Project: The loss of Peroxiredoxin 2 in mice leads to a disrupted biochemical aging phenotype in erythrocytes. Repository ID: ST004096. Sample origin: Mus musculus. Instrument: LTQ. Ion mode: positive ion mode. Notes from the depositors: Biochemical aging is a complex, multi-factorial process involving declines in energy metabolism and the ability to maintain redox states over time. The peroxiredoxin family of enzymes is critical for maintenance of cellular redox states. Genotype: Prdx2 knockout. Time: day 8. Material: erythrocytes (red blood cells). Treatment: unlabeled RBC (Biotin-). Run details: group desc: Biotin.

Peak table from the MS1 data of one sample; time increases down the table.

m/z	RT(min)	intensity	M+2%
609.2	4.13	1.2e4	-
336.1	4.13	7.5e3	-
216.1	4.14	2.4e4	-
113.2	4.14	9.0e3	-
420.1	4.15	1.6e4	-
369.2	4.15	1.2e4	-
336.5	4.15	8.7e3	-
374.1	4.15	8.0e3	-
412.1	4.16	1.7e4	-
628.5	4.16	1.3e4	-
368.2	4.16	9.9e3	-
409.3	4.16	8.8e3	-
403.4	4.16	8.0e3	-
361.2	4.16	1.1e4	-
323.2	4.17	1.5e4	-
326.2	4.17	1.4e4	-
122.3	4.17	9.3e3	-
255.0	4.18	4.2e4	-
405.8	4.18	3.2e4	-
405.2	4.18	3.1e4	-
253.3	4.18	3.0e4	-
226.1	4.18	2.4e4	-
643.1	4.18	1.4e4	-
408.6	4.18	1.1e4	-
437.0	4.18	9.7e3	-
435.1	4.18	2.2e4	-
407.7	4.18	1.2e4	-
315.1	4.19	2.3e4	-
345.1	4.19	1.2e4	-
643.6	4.19	1.0e4	-
475.9	4.19	9.3e3	-
416.2	4.19	8.8e3	-
339.2	4.19	8.7e3	-
390.1	4.20	5.5e4	-
389.2	4.20	2.8e4	-
502.1	4.20	1.3e4	-
393.2	4.20	1.3e4	-
376.0	4.20	1.1e4	-
648.2	4.20	8.2e3	-
392.1	4.21	2.9e4	-
372.4	4.21	2.1e4	-
373.1	4.21	1.6e4	-
318.1	4.21	1.5e4	-
642.1	4.21	9.9e3	-
344.7	4.21	9.0e3	-
648.8	4.21	8.8e3	-
537.8	4.21	8.6e3	-
668.7	4.21	8.1e3	-
592.9	4.21	5.1e4	-
665.3	4.21	1.9e4	-
445.1	4.21	1.4e4	-
404.2	4.21	1.1e4	-
686.5	4.21	1.1e4	-
640.8	4.21	1.0e4	-
447.7	4.21	9.8e3	-
589.4	4.21	9.7e3	-
446.1	4.21	9.3e3	-
455.0	4.21	8.7e3	-
378.2	4.21	8.3e3	-
374.2	4.21	7.3e3	-
187.0	4.22	5.1e4	-
650.3	4.22	1.4e4	-
671.6	4.22	1.2e4	-
454.0	4.22	1.0e4	-
374.9	4.22	9.6e3	-
519.2	4.22	7.7e3	-
521.8	4.22	7.7e3	-
478.1	4.23	8.0e3	-
403.2	4.23	7.7e3	-
464.2	4.23	2.9e4	22
470.5	4.24	1.2e4	-
469.0	4.24	1.0e4	-
679.2	4.24	8.1e3	-
411.4	4.25	2.1e4	-
470.0	4.25	1.2e4	-
432.3	4.25	8.8e3	-
479.0	4.26	4.2e4	17
264.1	4.26	1.7e4	-
483.8	4.26	1.5e4	-
412.0	4.26	1.4e4	-
310.1	4.26	1.2e4	-
709.3	4.26	8.1e3	-
728.1	4.26	8.1e3	-
704.2	4.26	7.8e3	-
688.3	4.27	1.9e4	26
367.3	4.27	8.3e3	-
174.2	4.28	5.1e4	-
157.1	4.28	4.0e4	-
521.2	4.28	1.2e4	-
483.5	4.28	1.0e4	-
377.1	4.28	9.6e3	-
381.4	4.28	8.5e3	-
425.9	4.28	7.3e3	-
390.2	4.28	4.8e4	-
208.1	4.28	3.4e4	-
493.8	4.28	2.8e4	-
355.1	4.28	2.3e4	-
389.4	4.28	2.2e4	-
410.9	4.28	2.1e4	-
294.1	4.28	2.0e4	-
